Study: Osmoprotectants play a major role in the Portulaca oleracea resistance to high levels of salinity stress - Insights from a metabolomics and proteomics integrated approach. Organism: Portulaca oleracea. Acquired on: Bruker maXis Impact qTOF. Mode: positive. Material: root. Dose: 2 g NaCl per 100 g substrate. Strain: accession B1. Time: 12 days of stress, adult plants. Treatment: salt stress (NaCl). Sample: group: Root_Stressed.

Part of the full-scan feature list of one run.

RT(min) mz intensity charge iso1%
4.34 184.1 2.6e3 - -
4.44 225.1 1.4e3 - -
4.45 119.1 1.5e3 - -
4.48 149.0 1.6e3 - -
4.56 142.0 1.8e3 - -
4.58 149.0 1.3e3 - -
4.68 103.1 2.4e3 - -
4.68 149.0 1.7e3 - -
4.82 149.0 1.5e3 - -
4.83 123.1 1.6e3 - -
4.84 102.1 2.0e3 - -
4.85 142.0 1.5e3 - -
4.93 102.1 1.9e3 - -
4.94 149.0 1.7e3 - -
4.94 330.2 1.7e3 - -
5.03 149.0 1.6e3 - -
5.03 102.1 1.3e3 - -
5.12 166.1 1.7e3 - -
5.12 119.1 1.9e3 - -
5.13 142.0 1.2e3 - -
5.16 152.1 2.8e3 - -
5.21 88.1 2.1e3 - -
5.24 119.1 1.3e3 - -
5.25 195.1 1.6e3 - -
5.27 149.0 1.6e3 - -
5.29 136.1 1.7e3 - -
5.36 102.1 1.7e3 - -
5.37 119.1 1.8e3 - -
5.39 195.1 1.5e3 - -
5.41 178.1 2.8e3 - -
5.43 102.1 1.5e3 - -
5.47 152.1 2.6e3 - -
5.47 284.1 1.4e3 - -
5.50 88.1 2.1e3 - -
5.53 102.1 1.5e3 - -
5.62 252.2 1.4e3 - -
5.69 151.1 1.7e3 - -
5.71 225.1 1.8e3 - -
5.71 149.0 1.7e3 - -
5.75 252.2 1.7e3 - -
5.75 119.1 1.6e3 - -
5.79 197.1 1.7e3 - -
5.81 119.1 1.8e3 - -
5.86 180.1 1.5e3 - -
5.86 178.1 1.6e3 - -
5.89 149.0 1.3e3 - -
5.90 143.0 1.8e3 - -
5.90 227.1 1.8e3 - -
5.91 149.0 2.5e3 - -
5.92 103.1 1.9e3 - -
5.93 279.1 2.4e3 - -
5.93 149.1 2.7e3 - -
5.93 131.0 2.0e3 - -
5.98 102.1 1.8e3 - -
5.99 222.1 1.8e3 - -
6.03 314.1 2.0e3 - -
6.04 480.2 1.8e3 - -
6.06 152.1 1.3e3 - -
6.07 87.0 1.4e3 - -
6.07 149.0 1.3e3 - -
6.08 365.1 1.9e3 - -
6.08 198.1 1.7e3 - -
6.08 202.0 2.3e3 - -
6.08 208.1 2.2e3 - -
6.09 381.1 1.1e3 - -
6.10 103.1 2.5e3 - -
6.10 218.0 2.0e3 - -
6.20 326.2 1.7e3 - -
6.21 334.1 2.4e3 - -
6.23 277.1 1.6e3 - -
6.24 119.1 1.6e3 - -
6.24 313.1 2.4e3 - -
6.30 231.6 1.6e3 - -
6.34 343.1 1.4e3 - -
6.37 220.1 2.6e3 - -
6.44 119.1 1.3e3 - -
6.47 180.1 2.6e3 - -
6.47 263.1 1.5e3 - -
6.47 655.2 1.1e3 - -
6.49 380.2 1.6e3 - -
6.49 352.1 1.7e3 - -
6.50 498.2 2.1e3 - -
6.50 371.0 1.4e3 - -
6.52 370.0 2.4e3 - -
6.53 281.1 2.1e3 - -
6.54 655.2 2.0e3 - -
6.54 87.0 1.2e3 - -
6.55 686.2 2.1e3 - -
6.55 317.1 2.8e3 - -
6.55 355.1 2.6e3 - -
6.55 316.1 1.8e3 - -
6.57 252.2 2.7e3 - -
6.58 119.1 1.5e3 - -
6.62 194.1 2.8e3 - -
6.62 330.1 1.9e3 - -
6.65 87.0 1.6e3 - -
6.68 225.1 1.5e3 - -
6.69 409.1 2.3e3 - -
6.69 105.0 1.2e3 - -
6.70 239.1 1.4e3 - -
6.71 208.1 1.8e3 - -
6.74 476.2 2.4e3 - -
6.74 193.0 1.3e3 - -
6.75 152.1 1.7e3 - -
6.75 87.0 2.1e3 - -
6.76 313.1 2.2e3 - -
6.78 332.1 1.7e3 - -
6.79 482.2 1.8e3 - -
6.81 433.1 2.8e3 - -
6.81 225.1 1.5e3 - -
6.81 221.1 2.3e3 - -
6.81 149.0 1.6e3 - -
6.87 332.1 1.8e3 - -
6.92 209.1 1.7e3 - -
6.94 159.1 2.6e3 - -
6.94 227.1 2.2e3 - -
6.94 192.1 2.0e3 - -
6.94 144.1 2.0e3 - -
6.96 105.0 1.2e3 - -
6.98 119.1 1.7e3 - -
7.00 345.1 2.0e3 - -
7.01 149.0 1.6e3 - -
7.01 433.1 1.8e3 - -
7.02 346.1 2.8e3 - -
7.02 375.1 2.1e3 - -
7.07 324.1 1.8e3 - -
7.12 225.1 1.5e3 - -
7.16 600.2 2.4e3 - -
7.17 119.1 1.4e3 - -
7.18 195.1 2.3e3 - -
7.19 223.1 1.9e3 - -
7.22 96.5 1.4e3 - -
7.26 225.1 1.7e3 - -
7.28 416.2 1.8e3 - -
7.30 194.1 2.1e3 - -
7.31 149.0 1.4e3 - -
7.36 420.2 2.5e3 - -
7.37 463.2 1.7e3 - -
7.39 243.1 1.9e3 - -
7.40 208.1 1.7e3 - -
7.42 119.1 1.7e3 - -
7.44 130.2 1.4e3 - -
7.46 327.2 2.8e3 - -
7.48 304.1 1.8e3 - -
7.48 287.1 1.5e3 - -
7.51 431.1 2.6e3 - -
7.53 758.3 1.8e3 - -
7.55 721.2 2.1e3 - -
7.55 218.0 1.3e3 - -
7.55 298.1 1.2e3 - -
7.55 211.1 2.4e3 - -
7.55 305.1 2.3e3 - -
7.56 667.2 1.8e3 - -
7.61 225.1 1.4e3 - -
7.61 287.1 2.1e3 - -
7.66 225.1 1.3e3 - -
7.69 374.1 1.4e3 - -
7.71 391.1 2.0e3 - -
7.78 379.1 1.7e3 - -
7.79 227.1 1.7e3 - -
7.83 177.1 2.2e3 - -
7.87 119.1 1.7e3 - -
7.91 409.2 1.4e3 - -
7.93 432.3 1.3e3 - -
7.98 105.0 1.5e3 - -
8.04 302.1 2.8e3 - -
8.04 327.1 1.4e3 - -
8.04 518.2 1.7e3 - -
8.08 96.0 1.3e3 - -
8.09 375.1 1.6e3 - -
8.12 436.1 1.3e3 - -
8.17 225.1 1.6e3 - -
8.27 119.1 1.8e3 - -
8.32 436.1 1.6e3 - -
8.34 553.2 1.9e3 - -
8.34 668.3 1.8e3 - -
8.35 375.1 1.4e3 - -
8.37 273.1 2.6e3 - -
8.37 251.1 1.9e3 - -
8.43 119.1 1.4e3 - -
8.44 105.0 1.4e3 - -
8.45 142.0 1.4e3 - -
8.45 105.0 1.4e3 - -
8.54 238.0 1.8e3 - -
8.56 142.0 1.7e3 - -
8.57 96.0 1.3e3 - -
8.57 119.1 1.8e3 - -
8.60 96.5 1.6e3 - -
8.60 225.1 1.5e3 - -
8.62 96.0 1.4e3 - -
8.66 339.1 1.5e3 - -
8.70 246.1 1.5e3 - -
8.77 654.3 1.7e3 - -
8.79 600.3 2.3e3 - -
8.84 563.2 1.9e3 - -
8.88 142.0 1.2e3 - -
8.93 545.2 1.9e3 - -
8.95 142.0 1.2e3 - -
8.96 96.0 1.6e3 - -
8.96 391.1 2.6e3 - -
